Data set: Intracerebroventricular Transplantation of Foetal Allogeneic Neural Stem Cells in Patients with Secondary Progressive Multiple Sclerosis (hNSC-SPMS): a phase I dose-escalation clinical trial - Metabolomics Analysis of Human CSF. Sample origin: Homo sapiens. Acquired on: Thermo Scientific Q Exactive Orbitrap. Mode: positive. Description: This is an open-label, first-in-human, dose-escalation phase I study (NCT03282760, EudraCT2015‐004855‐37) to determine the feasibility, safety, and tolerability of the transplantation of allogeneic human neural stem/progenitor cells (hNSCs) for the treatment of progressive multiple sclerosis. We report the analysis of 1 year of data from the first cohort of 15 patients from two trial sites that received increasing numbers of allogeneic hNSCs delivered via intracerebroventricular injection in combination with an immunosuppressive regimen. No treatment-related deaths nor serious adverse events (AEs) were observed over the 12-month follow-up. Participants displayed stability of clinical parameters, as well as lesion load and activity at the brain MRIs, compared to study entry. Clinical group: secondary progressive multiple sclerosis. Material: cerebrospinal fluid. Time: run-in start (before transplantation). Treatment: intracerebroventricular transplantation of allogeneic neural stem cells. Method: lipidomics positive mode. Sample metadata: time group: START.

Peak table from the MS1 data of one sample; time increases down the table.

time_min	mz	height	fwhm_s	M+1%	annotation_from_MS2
0.32	295.025	3.9e5	5	-
0.32	176.041	3.9e5	6	-
0.32	304.826	3.5e5	14	-
0.32	934.892	3.5e5	9	-
0.32	520.974	3.4e5	12	-
0.32	400.890	3.4e5	11	-
0.32	608.794	3.3e5	11	-
0.32	327.040	3.3e5	7	-
0.32	152.022	3.2e5	7	-
0.32	484.890	3.1e5	7	-
0.32	552.916	3.1e5	11	-
0.32	910.848	3.0e5	7	-
0.32	832.839	3.0e5	9	-
0.32	438.971	2.8e5	12	-
0.32	273.043	2.8e5	5	-
0.32	389.041	2.7e5	10	-
0.32	176.066	2.7e5	12	-
0.32	542.848	2.7e5	10	-
0.34	490.963	9.6e6	7	11
0.34	408.960	8.3e6	14	9
0.34	572.966	5.7e6	7	12
0.34	654.969	3.5e6	6	17
0.34	260.928	2.8e6	12	-
0.34	736.972	2.4e6	5	16
0.34	712.928	1.8e6	6	17
0.34	818.975	1.5e6	5	23
0.34	284.993	1.3e6	6	-
0.34	202.943	1.3e6	14	-
0.34	794.930	1.2e6	6	-
0.34	262.925	1.1e6	14	-
0.34	654.886	9.5e5	6	-
0.34	531.003	9.3e5	5	-
0.34	796.928	8.9e5	6	-
0.34	424.908	7.3e5	7	-
0.34	876.934	7.3e5	9	-
0.34	424.934	7.0e5	7	-
0.34	506.937	6.7e5	6	-
0.34	900.978	6.6e5	5	-
0.34	550.836	6.0e5	7	-
0.34	545.018	5.8e5	6	-
0.34	548.838	5.3e5	7	-
0.34	219.083	5.2e5	10	-
0.34	463.015	5.1e5	7	-
0.34	632.839	5.0e5	10	-
0.34	878.932	4.9e5	5	-
0.34	468.833	4.8e5	12	-
0.34	1007.025	4.7e5	5	-
0.34	448.999	4.4e5	5	-
0.34	613.006	4.3e5	4	-
0.34	630.841	4.2e5	10	-
0.34	712.844	4.2e5	5	-
0.34	714.842	4.2e5	9	-
0.34	426.905	4.1e5	9	-
0.34	588.940	4.1e5	10	-
0.34	738.887	3.9e5	5	-
0.34	936.889	3.7e5	9	-
0.34	796.845	3.7e5	5	-
0.34	506.958	3.5e5	11	-
0.34	564.896	3.5e5	11	-
0.34	526.791	3.4e5	12	-
0.34	670.941	3.2e5	5	-
0.34	690.798	3.1e5	10	-
0.34	770.804	3.0e5	7	-
0.34	606.797	3.0e5	10	-
0.34	772.801	2.9e5	9	-
0.34	344.902	2.9e5	12	-
0.34	508.935	2.6e5	5	-
0.36	268.998	8.7e7	7	7
0.36	186.995	3.1e7	7	5
0.36	433.004	2.7e7	7	11
0.36	515.008	2.1e7	6	14
0.36	351.001	9.8e6	7	10
0.36	597.010	9.7e6	6	15
0.36	226.988	5.7e6	7	4
0.36	679.013	5.4e6	6	17
0.36	284.972	5.2e6	7	7
0.36	761.016	2.9e6	6	23
0.36	620.972	2.1e6	6	15
0.36	448.978	2.0e6	6	12
0.36	313.024	1.8e6	7	10
0.36	596.927	1.7e6	5	15
0.36	843.019	1.6e6	5	21
0.36	202.969	1.6e6	7	-
0.36	702.974	1.5e6	6	16
0.36	530.981	1.4e6	6	13
0.36	350.918	1.4e6	7	-
0.36	390.994	1.3e6	7	-
0.36	559.034	1.2e6	6	-
0.36	678.931	1.1e6	5	14
0.36	366.950	1.0e6	6	-
0.36	572.883	1.0e6	6	-
0.36	784.977	9.1e5	7	-
0.36	366.975	8.9e5	7	-
0.36	477.031	8.9e5	6	-
0.36	760.934	8.6e5	5	-
0.36	448.953	8.3e5	7	-
0.36	472.997	7.1e5	6	-
0.36	925.022	7.1e5	5	-
0.36	492.877	6.9e5	6	-
0.36	612.984	6.8e5	5	-
0.36	516.921	6.8e5	6	-
0.36	308.991	6.8e5	7	-
0.36	736.889	6.6e5	5	-
0.36	641.036	6.3e5	7	-
0.36	574.880	6.1e5	6	-
0.36	842.936	5.9e5	5	-
0.36	434.918	5.8e5	6	-
0.36	270.912	5.8e5	7	-
0.36	326.874	5.6e5	7	-
0.36	146.019	5.6e5	10	-
0.36	656.883	5.3e5	5	-
0.36	866.980	5.0e5	6	-
0.36	818.892	4.9e5	5	-
0.36	723.039	4.5e5	7	-
0.36	242.962	4.4e5	7	-
0.36	534.989	4.2e5	5	-
0.36	352.915	4.1e5	6	-
0.36	410.874	4.1e5	12	-
0.36	633.150	3.6e5	19	55
0.36	924.940	3.6e5	4	-
0.36	254.983	3.4e5	9	-
0.36	561.129	3.2e5	20	-
0.36	900.895	3.2e5	6	-
0.36	328.871	3.0e5	14	-
0.36	231.664	3.0e5	6	-
0.36	368.946	3.0e5	11	-
0.36	472.940	2.9e5	5	-
0.36	616.992	2.8e5	5	-
0.36	500.992	2.7e5	6	-
0.36	450.949	2.7e5	6	-
0.38	292.959	9.5e6	6	5
0.38	456.965	3.5e6	6	10
0.38	538.969	3.2e6	6	13
0.38	374.962	3.0e6	6	9
0.38	128.954	2.9e6	7	-
0.38	339.054	2.0e6	6	18
0.38	250.949	9.9e5	6	-
0.38	308.933	8.0e5	6	-
0.38	332.952	7.0e5	6	-
0.38	257.162	6.7e5	5	-
0.38	144.985	6.2e5	9	-
0.38	144.927	5.9e5	7	-
0.38	560.132	5.4e5	20	-
0.38	316.921	5.4e5	6	-
0.38	496.958	4.8e5	5	-
0.38	414.955	4.6e5	5	-
0.38	308.908	4.4e5	5	-
0.38	398.924	4.3e5	4	-
0.38	480.927	3.8e5	5	-
0.38	390.910	3.7e5	5	-
0.38	620.888	3.5e5	5	-
0.38	472.914	3.4e5	5	-
0.38	644.932	3.3e5	4	-
0.38	578.961	2.8e5	4	-
0.40	265.035	5.8e5	6	-
0.40	355.028	3.2e5	5	-
0.42	263.056	3.8e6	5	-
0.42	285.038	5.7e5	5	-
0.42	264.055	4.4e5	5	-
0.42	265.053	3.6e5	5	-
0.45	247.004	9.9e5	42	-
0.45	575.105	3.1e5	21	55
0.45	501.086	2.7e5	24	37
0.47	262.982	3.9e5	48	-
0.49	473.264	1.4e7	6	29
0.49	453.167	1.1e7	5	27
0.49	437.193	9.3e6	5	26
0.49	415.211	6.9e6	6	27
0.49	432.238	1.1e6	6	26
0.51	411.010	5.5e5	26	19
0.51	493.013	5.2e5	21	26
0.51	575.016	2.8e5	20	30
0.55	344.984	6.4e5	33	8
0.57	329.007	1.2e6	33	18
0.57	372.158	3.1e5	8	18
0.60	257.162	5.7e5	7	14
0.62	235.180	2.2e6	8	15	C14H23N2O+
0.64	413.073	5.0e5	7	28
0.66	263.056	3.2e6	6	-
0.66	285.038	4.6e5	6	-
0.66	264.055	4.1e5	6	-
0.66	323.065	3.5e5	8	32
0.66	265.053	2.9e5	6	-
0.75	353.048	2.3e6	8	23
0.75	267.090	4.6e5	8	-
0.77	223.063	2.1e7	8	2
0.77	337.074	1.7e7	8	24
0.77	297.082	8.7e6	8	-
0.77	299.061	5.0e6	8	-
0.77	225.043	4.4e6	8	2
0.77	224.062	2.6e6	8	8
0.77	315.093	2.4e6	6	-
0.77	283.121	2.3e6	8	-
0.77	341.108	2.2e6	8	21
0.77	298.082	1.7e6	8	-
0.77	281.051	1.6e6	8	-
0.77	227.022	1.5e6	8	-
0.77	264.090	1.3e6	8	-
0.77	248.059	1.3e6	8	-
0.77	332.119	1.3e6	6	-
0.77	299.079	1.2e6	8	13
0.77	250.038	1.0e6	8	-
0.77	285.100	9.8e5	8	-
0.77	322.077	9.7e5	8	21
0.77	300.061	8.8e5	8	-
0.77	229.001	8.2e5	8	-
0.77	301.058	6.5e5	8	-
0.77	226.042	5.8e5	8	9
0.77	287.079	5.7e5	8	-
0.77	252.017	5.6e5	8	-
0.77	269.069	5.2e5	8	-
0.77	316.092	4.7e5	6	-
0.77	207.031	4.1e5	8	-
0.77	359.056	3.7e5	5	20
0.77	317.089	3.2e5	6	-
0.77	289.059	3.0e5	8	-
0.77	283.030	3.0e5	8	-
0.77	282.050	2.8e5	6	-
0.77	333.119	2.7e5	6	-
0.79	473.264	1.7e7	8	29
0.79	415.211	9.9e6	6	26
0.79	453.167	5.4e6	8	28
0.79	437.193	3.8e6	6	27
0.79	432.238	1.7e6	6	27
0.79	460.269	7.3e5	8	27
0.79	867.370	5.2e5	5	57
0.79	502.316	3.7e5	6	27
0.79	281.138	3.3e5	6	18
0.79	851.396	3.3e5	5	48
0.83	225.108	6.2e5	65	-
0.85	165.051	9.6e5	79	12
1.13	184.082	1.9e6	109	10
1.13	181.028	4.6e5	79	-
1.16	337.075	1.0e7	8	24
1.16	353.049	1.2e6	10	23
1.18	315.093	3.2e6	7	-
1.18	332.119	1.8e6	7	-
1.18	316.092	6.6e5	6	-
1.18	317.089	4.4e5	9	20
1.18	333.118	3.7e5	6	-
1.18	397.083	3.4e5	7	40
1.20	223.063	6.8e7	6	-
1.20	297.082	6.4e7	6	22
1.20	389.111	4.2e7	6	32
1.20	371.101	3.3e7	7	31
1.20	299.061	3.2e7	6	-
1.20	411.093	2.7e7	7	31
1.20	281.051	1.6e7	6	-
1.20	225.043	1.5e7	6	-
1.20	341.108	1.4e7	7	22
1.20	355.069	8.6e6	6	25
1.20	224.062	8.6e6	6	7
1.20	322.077	7.1e6	6	-
1.20	225.060	7.0e6	6	3
1.20	300.061	6.5e6	6	-
1.20	283.121	6.2e6	7	-
1.20	427.067	5.2e6	6	32
1.20	227.022	4.9e6	6	-
1.20	248.059	4.8e6	6	2
1.20	149.045	4.5e6	6	4
1.20	301.058	4.3e6	6	-
1.20	167.055	3.7e6	6	4
1.20	250.038	3.3e6	6	-
1.20	190.071	3.1e6	6	6
1.20	282.050	3.0e6	6	-
1.20	264.090	3.0e6	7	-
1.20	285.100	2.7e6	7	-
1.20	229.001	2.6e6	6	-
1.20	191.092	2.5e6	6	5
1.20	151.024	2.3e6	6	-
1.20	406.138	2.3e6	5	26
1.20	283.047	2.2e6	6	-
1.20	226.042	2.1e6	6	7
1.20	192.050	1.9e6	5	-
1.20	283.030	1.8e6	6	-
1.20	252.017	1.7e6	6	-
1.20	287.079	1.7e6	7	-
1.20	207.031	1.6e6	6	-
1.20	323.077	1.5e6	6	-
1.20	269.069	1.5e6	7	-
1.20	338.109	1.4e6	6	21
1.20	227.039	1.3e6	6	-
1.20	267.090	1.2e6	9	-
1.20	289.059	9.1e5	6	-
1.20	228.021	7.8e5	6	-
1.20	271.048	7.7e5	6	-
1.20	193.071	7.2e5	5	-
1.20	359.119	6.7e5	7	23
1.20	284.121	6.6e5	9	13
1.20	266.069	6.2e5	7	-
1.20	285.117	5.9e5	7	-
1.20	471.102	5.9e5	5	43
1.20	249.057	5.6e5	6	-
1.20	302.057	5.5e5	6	-
1.20	229.019	4.7e5	6	-
1.20	357.139	4.4e5	6	34
1.20	393.106	4.4e5	5	15
1.20	213.061	4.2e5	5	-
1.20	251.037	4.2e5	6	-
1.20	329.126	4.0e5	10	13
1.20	174.040	3.9e5	5	-
1.20	331.106	3.8e5	10	-
1.20	212.081	3.7e5	5	-
1.20	230.000	3.6e5	7	-
1.20	415.086	3.5e5	5	18
1.20	343.089	3.5e5	7	-
1.20	265.089	3.4e5	6	-
1.20	266.998	3.3e5	6	13
1.20	179.877	3.2e5	6	-
1.20	268.978	3.2e5	6	-
1.20	266.087	3.0e5	7	-
1.20	230.981	2.8e5	6	-
1.20	252.035	2.8e5	7	-
1.22	209.102	9.3e6	7	6
1.22	211.081	3.6e6	7	6
1.22	169.035	1.7e6	7	-
1.22	251.149	1.5e6	7	8
1.22	434.169	1.4e6	6	36
1.22	324.074	8.9e5	6	28
1.22	210.102	8.1e5	6	13
1.22	420.153	4.7e5	6	45
1.22	150.044	4.5e5	5	-
1.22	168.055	3.8e5	5	-
1.22	285.010	3.3e5	6	-
1.22	433.075	3.2e5	6	26
1.22	171.014	3.0e5	6	-
1.22	375.094	2.9e5	7	-
1.22	284.047	2.8e5	7	-
1.22	152.024	2.6e5	5	-
1.24	408.117	1.1e6	5	33
1.24	391.091	7.7e5	7	24
1.24	359.028	3.4e5	6	24
1.24	433.138	3.2e5	6	-
1.24	435.055	2.8e5	5	29
1.26	355.284	9.7e5	9	-
1.26	395.276	4.6e5	6	20
1.49	325.235	4.9e5	5	-
1.53	357.300	2.8e5	13	-
1.55	371.101	1.1e8	8	33
1.55	463.130	9.8e7	5	41	C23H22F3N2O3S+
1.55	445.119	5.6e7	5	39
1.55	480.157	2.6e7	5	42
1.55	355.069	2.2e7	8	28
1.55	485.112	2.2e7	6	37
1.55	283.121	8.0e6	10	-
1.55	167.055	7.1e6	7	5
1.55	429.088	6.9e6	6	33
1.55	190.071	5.1e6	7	7
1.55	501.086	4.6e6	6	39
1.55	264.090	3.2e6	10	-
1.55	521.183	2.9e6	6	40
1.55	508.188	2.8e6	7	38
1.55	241.074	2.6e6	6	-
1.55	467.124	2.1e6	4	24
1.55	338.109	2.0e6	8	18
1.55	323.077	2.0e6	7	-
1.55	375.093	1.2e6	7	16
1.55	449.113	1.1e6	4	-
1.55	289.059	1.0e6	8	-
1.55	357.140	9.4e5	8	22
1.55	284.121	8.6e5	10	16
1.55	494.172	8.6e5	7	-
1.55	462.146	8.0e5	5	-
1.55	285.117	7.8e5	10	9
1.55	150.044	7.4e5	4	-
1.55	168.055	7.1e5	8	-
1.55	266.998	7.1e5	7	-
1.55	484.151	6.4e5	4	-
1.55	285.009	5.3e5	7	-
1.55	192.091	5.3e5	7	-
1.55	284.029	4.6e5	7	-
1.55	417.123	4.6e5	11	35
1.55	147.066	4.2e5	6	-
1.55	267.034	4.1e5	8	18
1.55	265.089	3.7e5	8	-
1.55	489.106	3.6e5	6	40
1.55	489.145	3.5e5	7	-
1.55	545.120	3.4e5	4	-
1.55	208.031	3.2e5	8	-
1.57	297.082	1.1e8	8	22
1.57	223.063	9.1e7	8	2
1.57	299.061	4.9e7	8	-
1.57	281.051	2.7e7	7	-
1.57	341.108	2.2e7	10	20
1.57	225.043	1.9e7	8	3
1.57	209.102	1.7e7	8	6
1.57	224.062	1.2e7	8	8
1.57	322.077	1.0e7	7	-
1.57	300.061	9.7e6	8	-
1.57	149.045	7.6e6	7	5
1.57	301.058	6.4e6	8	-
1.57	227.022	6.0e6	8	-
1.57	211.081	5.7e6	10	5
1.57	248.059	5.5e6	8	3
1.57	191.092	5.5e6	7	7
1.57	282.050	4.3e6	7	-
1.57	250.038	3.7e6	7	-
1.57	283.047	3.5e6	7	-
1.57	151.024	3.5e6	8	3
1.57	251.149	3.5e6	10	6
